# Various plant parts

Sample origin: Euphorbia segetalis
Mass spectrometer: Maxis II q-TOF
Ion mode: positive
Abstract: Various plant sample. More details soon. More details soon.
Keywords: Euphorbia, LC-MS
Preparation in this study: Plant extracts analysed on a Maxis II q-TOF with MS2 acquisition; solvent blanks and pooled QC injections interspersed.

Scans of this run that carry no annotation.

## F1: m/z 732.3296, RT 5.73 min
mz <- c(105.0329, 151.0745, 249.1636, 267.1752, 277.1593, 293.1538, 295.1706, 296.1732, 313.1808, 337.1805, 353.1762, 355.1920, 395.1855, 397.2019, 413.1977, 415.2116, 455.2064, 477.2267, 533.2387, 655.2783, 656.2817, 732.3250)
i <- c(12, 9, 8, 30, 15, 8, 70, 7, 26, 10, 6, 40, 5, 7, 8, 6, 9, 6, 11, 100, 18, 10)

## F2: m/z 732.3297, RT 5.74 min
mz <- c(105.0328, 151.0750, 249.1638, 267.1752, 277.1594, 285.1853, 295.1712, 296.1729, 313.1807, 337.1802, 355.1917, 356.1956, 395.1852, 397.2017, 413.1972, 415.2118, 455.2080, 477.2274, 533.2376, 655.2777, 656.2789, 732.3246)
i <- c(8, 7, 6, 29, 16, 6, 74, 8, 28, 11, 45, 6, 5, 8, 5, 6, 7, 7, 12, 100, 17, 9)

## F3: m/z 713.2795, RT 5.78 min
mz <- c(105.0336, 116.0744, 147.1173, 149.1310, 161.0911, 161.1013, 163.0764, 173.1162, 191.1043, 223.1120, 247.1317, 265.1568, 266.1682, 283.1722, 293.1547, 309.1453, 311.1625, 325.1833, 353.1752, 371.1863, 413.1928, 713.2778)
i <- c(100, 10, 22, 10, 16, 23, 18, 12, 18, 15, 13, 56, 11, 22, 90, 16, 64, 20, 25, 39, 16, 46)

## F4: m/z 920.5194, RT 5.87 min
mz <- c(79.0551, 81.0694, 91.0559, 93.0696, 95.0864, 109.1023, 119.0868, 121.0992, 133.0997, 137.0958, 147.1154, 155.1041, 159.1146, 179.0727, 221.0810, 229.1407, 241.1390, 259.2090, 267.1640, 269.1779, 333.2475, 920.5162)
i <- c(81, 49, 83, 70, 74, 84, 75, 100, 65, 47, 75, 58, 72, 56, 56, 96, 54, 76, 54, 96, 58, 65)

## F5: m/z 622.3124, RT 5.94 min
mz <- c(83.0496, 161.0946, 175.0743, 189.0916, 223.1126, 247.1481, 248.1522, 251.1417, 265.1589, 266.1630, 267.1681, 275.1358, 276.1429, 283.1712, 284.1749, 293.1554, 294.1588, 295.1615, 311.1659, 312.1692, 313.1713, 444.2091)
i <- c(7, 10, 7, 7, 7, 9, 9, 7, 17, 25, 7, 14, 15, 12, 19, 34, 47, 13, 71, 100, 28, 8)

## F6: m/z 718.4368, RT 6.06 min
mz <- c(109.1014, 121.1039, 145.0999, 173.1148, 229.1441, 239.1678, 257.1888, 259.2086, 267.1645, 269.1751, 275.2018, 349.2408, 383.2474, 423.2765, 424.2798, 463.3039, 475.3418, 487.3411, 487.3608, 493.3513, 503.3349, 505.3614)
i <- c(25, 8, 12, 12, 100, 12, 10, 12, 8, 10, 22, 17, 15, 49, 8, 12, 10, 8, 9, 12, 24, 23)

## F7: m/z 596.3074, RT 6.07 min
mz <- c(159.1178, 171.1170, 173.1334, 209.1318, 223.1483, 251.1813, 261.1642, 269.1916, 279.1751, 280.1785, 297.1856, 298.1898, 311.2013, 315.1965, 321.1372, 321.1874, 329.2124, 339.1963, 357.2076, 399.2188, 417.2273, 459.2421)
i <- c(6, 7, 7, 7, 10, 31, 11, 18, 100, 13, 69, 7, 11, 7, 6, 7, 7, 37, 14, 38, 9, 17)

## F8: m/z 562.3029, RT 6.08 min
mz <- c(83.0499, 163.1116, 173.0961, 191.1065, 199.1128, 211.1130, 225.1290, 227.1431, 229.1230, 237.1296, 249.1649, 253.1238, 255.1379, 267.1758, 277.1606, 285.1881, 295.1714, 296.1735, 313.1826, 314.1844, 395.2246, 427.2138)
i <- c(8, 6, 9, 10, 5, 7, 8, 5, 5, 5, 10, 7, 5, 25, 16, 12, 100, 12, 90, 10, 14, 10)

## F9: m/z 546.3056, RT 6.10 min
mz <- c(149.0970, 161.0981, 173.0975, 191.1071, 199.1096, 211.1113, 225.1296, 227.1421, 229.1194, 249.1649, 253.1255, 255.1420, 267.1745, 277.1602, 285.1864, 295.1719, 296.1772, 311.1666, 313.1823, 314.1853, 395.2222, 411.2151)
i <- c(5, 6, 6, 5, 5, 5, 7, 6, 5, 8, 6, 6, 27, 20, 14, 67, 10, 6, 100, 12, 14, 7)

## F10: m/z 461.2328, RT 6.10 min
mz <- c(97.0276, 105.0347, 109.0964, 119.0872, 147.0671, 159.1177, 165.1318, 215.1052, 219.1413, 233.1548, 269.1905, 287.0594, 297.1900, 298.1671, 327.1701, 401.2147, 419.2344, 425.2684, 425.3434, 426.3017, 442.3468, 443.3485)
i <- c(39, 70, 35, 53, 26, 24, 36, 25, 28, 26, 24, 29, 100, 23, 24, 28, 29, 59, 28, 43, 26, 29)

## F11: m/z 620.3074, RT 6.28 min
mz <- c(83.0504, 161.0971, 189.0906, 195.1200, 201.0930, 223.1111, 227.1081, 237.1631, 247.1495, 251.1430, 265.1614, 267.1392, 275.1450, 283.1711, 293.1561, 294.1583, 307.1192, 311.1666, 312.1695, 411.2161, 425.2048, 543.2634)
i <- c(7, 11, 6, 9, 6, 11, 14, 9, 11, 7, 32, 6, 13, 22, 64, 9, 5, 100, 12, 10, 6, 15)

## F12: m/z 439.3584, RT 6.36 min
mz <- c(147.1178, 148.1207, 439.3620)
i <- c(100, 8, 57)

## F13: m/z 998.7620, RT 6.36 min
mz <- c(147.1174, 439.3618, 440.3648, 457.3723, 508.4050)
i <- c(40, 100, 20, 12, 8)

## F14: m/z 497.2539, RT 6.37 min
mz <- c(105.0335, 107.0504, 107.0879, 109.1018, 133.0974, 135.0486, 137.0921, 161.0954, 161.1322, 177.1282, 179.1074, 179.1500, 184.0737, 207.1403, 269.1928, 287.2010, 297.1885, 315.1982, 316.2057, 419.2299, 437.2350, 497.2531)
i <- c(15, 19, 6, 6, 7, 7, 7, 6, 6, 6, 11, 13, 6, 31, 16, 8, 43, 100, 13, 7, 14, 26)

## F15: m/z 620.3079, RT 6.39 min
mz <- c(161.0969, 175.0761, 195.1172, 201.0927, 223.1130, 227.1092, 237.1665, 247.1502, 251.1094, 251.1454, 265.1615, 275.1439, 283.1716, 293.1571, 294.1605, 307.1226, 311.1675, 312.1701, 393.2095, 411.2208, 425.1978, 543.2641)
i <- c(8, 6, 6, 8, 8, 15, 8, 11, 6, 7, 33, 13, 22, 68, 10, 6, 100, 15, 9, 13, 8, 18)

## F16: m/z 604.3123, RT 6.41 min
mz <- c(83.0502, 143.0869, 159.0814, 161.0966, 175.0751, 189.0912, 195.1190, 223.1130, 237.1661, 247.1526, 251.1087, 251.1459, 265.1610, 275.1396, 283.1725, 293.1562, 294.1588, 311.1673, 312.1698, 353.1759, 427.2161, 527.2708)
i <- c(10, 5, 5, 6, 7, 7, 7, 7, 7, 9, 5, 8, 23, 19, 17, 54, 5, 100, 10, 6, 9, 7)

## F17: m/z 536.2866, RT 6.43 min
mz <- c(107.0853, 213.1290, 217.1254, 229.1266, 231.1404, 241.1249, 255.1413, 265.1604, 273.1512, 283.1719, 291.1246, 293.1605, 299.1645, 301.1818, 311.1677, 312.1705, 329.1769, 371.1902, 431.2114, 432.2126, 459.2419, 460.2479)
i <- c(7, 12, 9, 7, 8, 15, 15, 12, 7, 48, 13, 11, 8, 18, 56, 8, 51, 12, 97, 14, 100, 15)

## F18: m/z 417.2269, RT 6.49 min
mz <- c(145.1051, 173.0906, 175.1102, 191.1076, 193.1202, 201.0922, 219.1036, 241.1257, 251.1293, 269.1893, 277.2139, 279.1713, 287.2037, 295.2345, 297.1884, 298.1908, 301.2094, 315.2014, 316.2087, 321.1309, 383.3040, 417.2325)
i <- c(36, 36, 58, 42, 27, 55, 24, 27, 83, 41, 29, 29, 31, 21, 86, 24, 19, 100, 22, 25, 30, 82)

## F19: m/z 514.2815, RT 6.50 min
mz <- c(105.0340, 107.0498, 161.0969, 179.1078, 179.1431, 207.1399, 235.1351, 269.1924, 287.2042, 297.1889, 298.1910, 315.1997, 316.2038, 437.2363, 479.2467, 497.2595, 498.2624)
i <- c(10, 15, 8, 6, 7, 20, 6, 15, 8, 37, 5, 100, 15, 15, 4, 23, 4)

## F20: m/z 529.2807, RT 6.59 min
mz <- c(83.0500, 107.0839, 163.0770, 164.0793, 169.1070, 169.1255, 173.0996, 175.0714, 185.1316, 187.0785, 225.1421, 267.1764, 283.1700, 285.1866, 293.1591, 293.1821, 295.1711, 296.1766, 311.1677, 313.1816, 314.1817, 329.1781)
i <- c(27, 26, 67, 24, 23, 33, 35, 36, 22, 27, 23, 33, 53, 63, 55, 29, 82, 34, 79, 100, 26, 32)

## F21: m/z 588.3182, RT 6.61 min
mz <- c(105.0348, 121.0996, 161.1004, 197.1326, 205.1194, 265.1617, 269.1588, 277.1562, 283.1735, 293.1597, 295.1733, 301.1826, 311.1667, 313.1847, 314.1853, 329.1774, 330.1797, 347.1879, 355.1969, 451.2202, 469.2274, 470.2252)
i <- c(7, 5, 7, 8, 5, 6, 10, 8, 28, 6, 23, 30, 34, 100, 8, 38, 6, 14, 6, 10, 29, 6)

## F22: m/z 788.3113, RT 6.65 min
mz <- c(101.0228, 105.0329, 263.1437, 281.1595, 291.1443, 309.1559, 323.1664, 327.1632, 351.1660, 369.1736, 370.1738, 387.1853, 411.1831, 429.1934, 430.2005, 471.2070, 472.2060, 529.2133, 551.2310, 589.2342, 653.2582, 711.2743)
i <- c(10, 13, 9, 23, 15, 32, 8, 7, 20, 89, 11, 31, 13, 52, 7, 100, 19, 9, 10, 37, 9, 13)

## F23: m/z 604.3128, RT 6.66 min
mz <- c(83.0503, 161.0965, 175.0761, 189.0921, 195.1189, 223.1138, 237.1664, 247.1506, 251.1105, 251.1455, 265.1616, 275.1401, 283.1722, 293.1571, 294.1593, 311.1685, 312.1714, 353.1782, 393.2109, 411.2204, 427.2187, 527.2688)
i <- c(8, 9, 5, 4, 5, 6, 6, 10, 4, 6, 26, 19, 20, 53, 7, 100, 12, 6, 6, 6, 8, 6)

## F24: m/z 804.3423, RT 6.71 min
mz <- c(105.0322, 115.0408, 143.0848, 209.0879, 265.1594, 275.1454, 283.1765, 293.1584, 311.1713, 325.1848, 335.1671, 353.1777, 371.1883, 413.2049, 414.2067, 455.2134, 493.2293, 535.2365, 535.2540, 605.2699, 727.3041, 728.3096)
i <- c(15, 12, 6, 7, 27, 8, 6, 50, 28, 8, 10, 20, 20, 30, 5, 18, 6, 6, 7, 8, 100, 23)

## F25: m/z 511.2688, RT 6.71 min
mz <- c(83.0512, 169.1053, 175.0778, 195.1196, 199.1117, 201.0945, 227.1071, 237.1616, 247.1457, 251.1080, 265.1603, 267.1427, 267.1831, 275.1335, 283.1766, 293.1563, 294.1577, 295.1710, 311.1682, 393.2093, 411.2205, 511.2755)
i <- c(32, 11, 16, 10, 10, 11, 28, 11, 9, 15, 48, 10, 10, 40, 14, 99, 10, 12, 100, 12, 40, 67)

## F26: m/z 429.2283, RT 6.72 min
mz <- c(159.0803, 195.1154, 223.1151, 223.1570, 247.1485, 251.1488, 255.1763, 265.1614, 266.1656, 275.1458, 283.1717, 293.1577, 294.1601, 311.1689, 312.1722, 329.1798, 330.1864, 393.2130, 411.3020, 411.3177, 411.3332, 413.3145)
i <- c(5, 5, 8, 5, 8, 6, 6, 16, 4, 8, 22, 66, 12, 100, 18, 40, 5, 7, 5, 6, 5, 7)

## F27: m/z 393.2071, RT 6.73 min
mz <- c(83.0509, 84.0541, 157.0988, 185.0975, 195.1225, 233.1246, 247.1480, 251.1451, 253.1264, 265.1621, 275.1559, 293.1554, 293.2008, 293.2127, 294.1591, 315.1970, 316.1990, 343.2641, 347.2235, 375.2173, 376.2206, 393.2109)
i <- c(12, 2, 2, 2, 2, 2, 2, 2, 2, 11, 8, 31, 3, 2, 5, 2, 2, 2, 2, 5, 3, 100)

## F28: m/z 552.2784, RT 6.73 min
mz <- c(149.0945, 171.0822, 199.0778, 249.1164, 267.1759, 268.1812, 285.1847, 295.1732, 313.1834, 314.1864, 331.1948, 345.2092, 351.1594, 355.1993, 415.2180, 416.2202, 433.2217, 434.2223, 451.2146, 452.2208, 475.2425, 552.2722)
i <- c(7, 8, 8, 19, 20, 9, 14, 29, 33, 15, 8, 8, 20, 18, 100, 14, 29, 12, 50, 24, 11, 38)

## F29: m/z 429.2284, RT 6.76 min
mz <- c(213.1309, 223.1146, 233.1334, 237.1682, 245.1528, 247.1512, 251.1494, 265.1609, 267.1810, 275.1448, 283.1729, 293.1567, 294.1639, 311.1677, 312.1724, 329.1784, 393.2096)
i <- c(4, 8, 4, 8, 4, 7, 8, 27, 5, 12, 16, 64, 6, 100, 12, 26, 6)

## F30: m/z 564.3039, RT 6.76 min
mz <- c(83.0495, 95.0866, 121.0658, 123.0806, 135.0823, 145.1018, 157.1028, 159.0805, 161.0965, 173.0979, 175.0780, 189.0918, 215.1427, 296.1765, 311.1663, 312.1745, 313.1807, 314.1865, 327.1632, 345.1741, 346.1773, 447.2065)
i <- c(43, 55, 51, 68, 49, 50, 52, 57, 52, 62, 52, 44, 44, 61, 73, 65, 47, 76, 50, 55, 100, 46)

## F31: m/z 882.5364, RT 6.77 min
mz <- c(109.1000, 149.0937, 265.1633, 283.1790, 293.1565, 294.1603, 311.1683, 312.1734, 329.1780, 330.1816, 393.2128, 411.2243, 429.2354, 511.2809, 546.3086)
i <- c(4, 4, 9, 10, 38, 6, 100, 12, 47, 4, 11, 10, 4, 8, 6)

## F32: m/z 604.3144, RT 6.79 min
mz <- c(83.0497, 143.0862, 161.0959, 175.0754, 189.0916, 215.1128, 223.1132, 227.1069, 241.1270, 249.1669, 251.1459, 253.1240, 265.1612, 266.1644, 267.1820, 275.1406, 283.1718, 293.1557, 295.1721, 311.1688, 312.1712, 427.2084)
i <- c(16, 9, 13, 9, 8, 9, 10, 11, 10, 15, 10, 9, 38, 9, 8, 19, 16, 64, 41, 100, 11, 12)

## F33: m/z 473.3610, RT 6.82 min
mz <- c(93.0719, 107.0852, 135.1152, 145.1041, 163.1127, 163.1468, 181.1235, 182.1274, 205.1568, 215.1440, 233.1566, 251.1680, 275.2390, 341.2429, 383.2917, 409.3521, 419.3310, 421.3532, 437.3459, 455.3530, 456.3633)
i <- c(12, 5, 6, 9, 26, 5, 100, 8, 4, 4, 15, 8, 5, 5, 4, 5, 4, 6, 14, 41, 10)

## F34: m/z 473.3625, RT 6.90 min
mz <- c(93.0714, 133.1028, 135.1163, 145.0993, 149.1336, 163.1120, 181.1233, 182.1288, 191.1814, 233.1574, 251.1636, 257.2273, 275.2416, 421.3543, 437.3419, 438.3508, 439.3546, 455.3558, 456.3590, 473.3690)
i <- c(14, 5, 4, 5, 5, 25, 100, 8, 7, 14, 14, 4, 6, 5, 18, 5, 4, 54, 10, 87)

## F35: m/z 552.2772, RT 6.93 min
mz <- c(123.0814, 125.0632, 143.0868, 239.1847, 249.1170, 267.1798, 285.1899, 295.1728, 313.1814, 314.1888, 355.1937, 373.2141, 415.2154, 416.2209, 432.2163, 433.2272, 434.2253, 451.2130, 452.2139, 475.2328, 475.2617, 552.2724)
i <- c(9, 6, 7, 6, 15, 21, 22, 28, 30, 6, 24, 7, 100, 18, 8, 21, 9, 24, 20, 9, 8, 33)

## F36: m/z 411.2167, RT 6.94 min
mz <- c(83.0498, 175.0780, 185.0973, 221.1358, 223.1125, 223.1535, 225.1321, 233.1328, 241.1252, 247.1498, 249.1288, 251.1115, 251.1441, 265.1619, 275.1396, 283.1775, 293.1564, 294.1599, 311.1668, 312.1710, 393.2126, 411.2208)
i <- c(22, 7, 5, 5, 7, 8, 5, 7, 5, 9, 4, 5, 11, 19, 21, 8, 48, 7, 100, 14, 5, 76)

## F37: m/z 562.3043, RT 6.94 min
mz <- c(123.0813, 135.0811, 147.0821, 159.0816, 161.0967, 173.0978, 175.0768, 185.0976, 187.1133, 215.1461, 225.1285, 243.1400, 263.1459, 281.1555, 293.1567, 295.1729, 299.1659, 309.1526, 311.1674, 313.1834, 327.1623, 345.1734)
i <- c(32, 27, 24, 34, 34, 42, 29, 37, 23, 27, 26, 34, 24, 31, 24, 28, 27, 25, 54, 26, 41, 100)

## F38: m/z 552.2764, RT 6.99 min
mz <- c(123.0796, 143.0795, 189.0944, 239.1460, 249.1133, 267.1779, 277.1618, 285.1827, 295.1704, 313.1842, 345.2082, 355.1962, 373.2055, 415.2164, 416.2132, 432.2111, 433.2250, 434.2308, 451.2108, 452.2203, 475.2432, 552.2791)
i <- c(12, 5, 5, 5, 22, 19, 6, 7, 30, 27, 5, 21, 7, 100, 12, 6, 23, 7, 21, 16, 15, 17)

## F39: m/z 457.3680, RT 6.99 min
mz <- c(93.0713, 95.0845, 109.1009, 121.1022, 125.0984, 133.1037, 147.1150, 159.1197, 161.1350, 175.1513, 187.1505, 201.1632, 207.1759, 215.1801, 217.1994, 249.1864, 297.2646, 315.2719, 341.2895, 423.3665, 439.3630, 457.3722)
i <- c(5, 3, 5, 4, 5, 3, 5, 4, 5, 3, 3, 4, 3, 4, 3, 3, 3, 11, 6, 6, 14, 100)

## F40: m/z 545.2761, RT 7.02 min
mz <- c(83.0491, 161.0953, 195.1188, 207.1060, 227.1081, 247.1545, 251.1483, 255.1772, 265.1609, 275.1427, 281.1563, 283.1725, 293.1567, 295.1698, 309.1503, 311.1664, 313.1859, 327.1615, 329.1770, 393.2062, 411.2182, 511.2748)
i <- c(7, 9, 8, 9, 9, 9, 6, 6, 27, 19, 6, 17, 54, 7, 12, 100, 7, 16, 22, 11, 24, 18)

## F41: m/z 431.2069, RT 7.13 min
mz <- c(133.1017, 167.0703, 173.1349, 197.1348, 209.1389, 213.1312, 227.1460, 231.1034, 241.1245, 255.1409, 255.1776, 265.1630, 283.1721, 291.1252, 293.1559, 301.1808, 311.1648, 329.1776, 371.1895, 377.2885, 395.2990, 431.2096)
i <- c(12, 14, 12, 12, 16, 11, 13, 23, 14, 23, 13, 18, 51, 33, 17, 15, 54, 42, 17, 18, 26, 100)

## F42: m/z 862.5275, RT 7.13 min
mz <- c(83.0493, 283.1721, 311.1667, 329.1796, 431.2107, 431.2675, 432.2124, 471.2439, 472.2459, 548.2910, 549.2925)
i <- c(9, 8, 12, 8, 100, 4, 12, 94, 16, 33, 7)

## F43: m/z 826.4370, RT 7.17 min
mz <- c(83.0511, 149.0226, 205.0894, 279.1628, 283.1724, 291.1277, 311.1661, 313.1799, 329.1835, 431.2093, 432.2092, 471.2423, 472.2421, 548.2924, 548.3438, 549.2939)
i <- c(12, 15, 11, 25, 7, 6, 8, 9, 10, 100, 9, 90, 11, 27, 6, 5)

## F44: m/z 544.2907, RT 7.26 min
mz <- c(83.0494, 107.0896, 175.0750, 187.0780, 187.1132, 205.0876, 239.1479, 253.1593, 263.1431, 267.1013, 281.1557, 283.1640, 291.1406, 299.1690, 309.1514, 310.1537, 327.1617, 328.1659, 427.2139)
i <- c(5, 5, 4, 7, 5, 4, 5, 6, 13, 5, 23, 6, 14, 20, 68, 8, 100, 14, 15)

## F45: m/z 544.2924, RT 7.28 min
mz <- c(83.0483, 107.0856, 119.0851, 159.0824, 187.0794, 231.1034, 245.0841, 253.1560, 255.1731, 269.1181, 271.1683, 281.1533, 285.1500, 291.1423, 299.1699, 309.1505, 310.1498, 311.1626, 327.1613, 328.1628, 409.2032, 427.2117)
i <- c(9, 5, 4, 4, 8, 4, 5, 5, 5, 6, 4, 20, 5, 9, 15, 51, 7, 6, 100, 15, 12, 11)

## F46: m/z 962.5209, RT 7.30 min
mz <- c(267.1739, 295.1719, 296.1705, 313.1839, 314.1864, 431.2095, 471.2450, 473.2570)
i <- c(5, 22, 4, 100, 13, 5, 4, 14)

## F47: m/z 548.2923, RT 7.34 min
mz <- c(83.0503, 209.1347, 213.1289, 231.1036, 241.1248, 255.1408, 255.1761, 265.1606, 269.1551, 283.1725, 291.1260, 293.1569, 301.1832, 311.1679, 312.1708, 329.1789, 371.1892, 389.2007, 431.2137, 432.2150, 471.2449, 472.2477)
i <- c(18, 4, 5, 6, 7, 11, 4, 8, 4, 29, 16, 9, 11, 40, 5, 33, 12, 7, 100, 16, 90, 16)

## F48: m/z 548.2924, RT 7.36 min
mz <- c(83.0502, 209.1336, 213.1293, 231.1033, 241.1247, 255.1404, 265.1605, 283.1729, 291.1261, 293.1571, 301.1830, 311.1685, 329.1784, 371.1904, 389.2003, 431.2136, 432.2147, 471.2449, 472.2469)
i <- c(20, 5, 5, 5, 7, 10, 7, 25, 13, 7, 9, 33, 25, 10, 6, 100, 12, 86, 12)

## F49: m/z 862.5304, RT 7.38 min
mz <- c(83.0497, 283.1711, 311.1675, 329.1771, 431.2113, 432.2129, 471.2424, 472.2470, 548.2900, 549.2932)
i <- c(11, 8, 10, 7, 100, 15, 95, 14, 35, 7)

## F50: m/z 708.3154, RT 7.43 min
mz <- c(83.0501, 105.0340, 123.0792, 175.0760, 185.0599, 203.0709, 281.1557, 285.1147, 299.1661, 309.1512, 327.1609, 341.1796, 369.1739, 381.2032, 387.1850, 409.2018, 469.2270, 511.2381, 529.2430, 571.2539, 631.2651, 632.2729)
i <- c(84, 100, 14, 12, 12, 16, 49, 18, 50, 45, 45, 16, 18, 11, 12, 33, 77, 21, 17, 33, 51, 13)

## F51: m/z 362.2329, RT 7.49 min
mz <- c(189.0933, 191.0700, 217.0883, 223.0968, 243.1032, 249.1142, 250.1156, 267.1759, 275.1291, 285.1870, 295.1714, 313.1825, 314.1856, 327.1983, 345.2094, 346.2108)
i <- c(9, 11, 16, 19, 5, 100, 10, 7, 7, 24, 7, 43, 6, 23, 88, 13)

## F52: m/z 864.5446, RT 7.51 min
mz <- c(241.1246, 283.1708, 291.1288, 301.1813, 311.1682, 329.1814, 431.2101, 432.2124, 473.2572, 473.3219, 474.2600, 550.3066, 551.3100)
i <- c(5, 10, 5, 4, 11, 11, 83, 11, 100, 4, 13, 32, 6)

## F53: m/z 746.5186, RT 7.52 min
mz <- c(95.0863, 109.0999, 111.0839, 119.0840, 133.1025, 137.0942, 139.1136, 153.0902, 155.1068, 159.0804, 161.0963, 201.0972, 263.2392, 269.1963, 279.1766, 281.2499, 297.1875, 298.1890, 315.1986, 332.2841, 397.2430, 415.2516)
i <- c(5, 6, 5, 5, 5, 5, 7, 7, 19, 8, 7, 5, 15, 16, 11, 14, 46, 6, 100, 13, 6, 29)

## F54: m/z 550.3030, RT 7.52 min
mz <- c(209.1331, 213.1274, 231.1040, 241.1231, 255.1401, 255.1779, 265.1614, 273.1855, 283.1721, 291.1254, 293.1569, 301.1834, 311.1678, 312.1686, 329.1782, 330.1786, 371.1871, 389.1968, 431.2117, 432.2172, 473.2590, 474.2612)
i <- c(5, 5, 5, 9, 11, 5, 8, 4, 31, 11, 6, 13, 40, 7, 31, 4, 9, 5, 100, 16, 91, 17)

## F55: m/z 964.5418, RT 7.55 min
mz <- c(85.0657, 241.1214, 283.1738, 311.1647, 329.1774, 431.2095, 432.2137, 473.2576, 474.2610, 550.3030)
i <- c(4, 6, 8, 17, 15, 83, 14, 100, 13, 28)

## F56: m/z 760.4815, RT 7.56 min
mz <- c(79.0555, 93.0706, 95.0867, 97.0647, 107.0856, 109.1016, 119.0860, 121.1007, 133.1015, 137.0944, 147.1166, 149.0957, 155.1067, 157.1010, 159.1170, 173.1242, 229.1446, 241.1420, 259.2079, 295.1765, 683.3167, 760.4879)
i <- c(40, 39, 60, 35, 35, 48, 47, 37, 36, 35, 35, 39, 40, 33, 39, 40, 75, 43, 42, 56, 72, 100)

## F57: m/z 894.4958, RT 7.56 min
mz <- c(249.1154, 283.1737, 285.1879, 301.1814, 311.1644, 313.1844, 329.1739, 345.2087, 346.2100, 362.2357, 362.2662, 431.2099, 432.2162, 473.2574, 474.2608, 550.3026, 894.4888)
i <- c(17, 6, 5, 4, 15, 8, 10, 100, 13, 18, 7, 59, 8, 88, 10, 16, 19)

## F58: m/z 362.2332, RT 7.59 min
mz <- c(189.0928, 191.0720, 217.0873, 223.0983, 243.1037, 249.1143, 250.1184, 263.1304, 267.1771, 275.1308, 285.1869, 295.1730, 313.1826, 314.1869, 327.1986, 345.2088, 346.2132)
i <- c(11, 11, 17, 19, 6, 100, 10, 4, 6, 9, 23, 8, 42, 6, 21, 80, 13)

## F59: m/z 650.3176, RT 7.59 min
mz <- c(83.0498, 187.0776, 209.1364, 237.1662, 255.1772, 265.1609, 269.1176, 283.1716, 293.1556, 301.1808, 311.1674, 325.1816, 329.1794, 343.1931, 353.1767, 365.2148, 371.1871, 393.2101, 453.2322, 513.2526, 514.2557, 573.2730)
i <- c(100, 7, 5, 9, 6, 32, 6, 48, 18, 13, 30, 9, 6, 14, 5, 11, 6, 13, 12, 50, 8, 23)

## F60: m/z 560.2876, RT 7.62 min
mz <- c(121.0660, 123.0820, 133.0674, 135.0789, 147.0821, 175.0751, 193.0867, 209.1327, 213.1330, 223.1494, 224.1373, 237.1353, 251.1471, 255.1395, 269.1542, 279.1386, 297.1478, 315.1623, 325.1488, 343.1569, 344.1592, 443.2123)
i <- c(9, 10, 14, 18, 8, 10, 10, 12, 7, 7, 10, 8, 10, 17, 11, 9, 19, 19, 8, 100, 14, 10)

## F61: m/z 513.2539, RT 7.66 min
mz <- c(83.0485, 105.0339, 106.0372, 215.1056, 229.1238, 267.1728, 285.1900, 286.1920, 295.1708, 296.1772, 313.1843, 314.1858, 435.2198, 436.2236)
i <- c(7, 100, 25, 6, 5, 7, 9, 6, 6, 5, 15, 9, 18, 13)

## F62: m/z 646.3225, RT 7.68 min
mz <- c(83.0502, 187.0770, 223.1129, 235.1111, 237.1641, 247.1483, 251.1449, 265.1589, 275.1444, 283.1709, 293.1548, 294.1612, 311.1659, 325.1819, 353.1796, 354.1763, 393.2083, 409.2044, 453.2331, 469.2263, 569.2817, 646.3236)
i <- c(15, 7, 6, 6, 8, 12, 7, 42, 15, 13, 100, 15, 46, 7, 66, 10, 10, 19, 13, 14, 7, 13)

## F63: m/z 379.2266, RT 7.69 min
mz <- c(83.0499, 195.1162, 201.0930, 202.1016, 211.1134, 215.1073, 223.1149, 227.1117, 237.1315, 251.1811, 252.1803, 261.1644, 279.1756, 280.1769, 284.1422, 297.1868, 309.1474, 310.1563, 311.1648, 312.1714, 361.3144, 379.2298)
i <- c(69, 5, 11, 8, 11, 23, 4, 7, 9, 18, 4, 7, 36, 5, 19, 24, 10, 16, 21, 5, 4, 100)
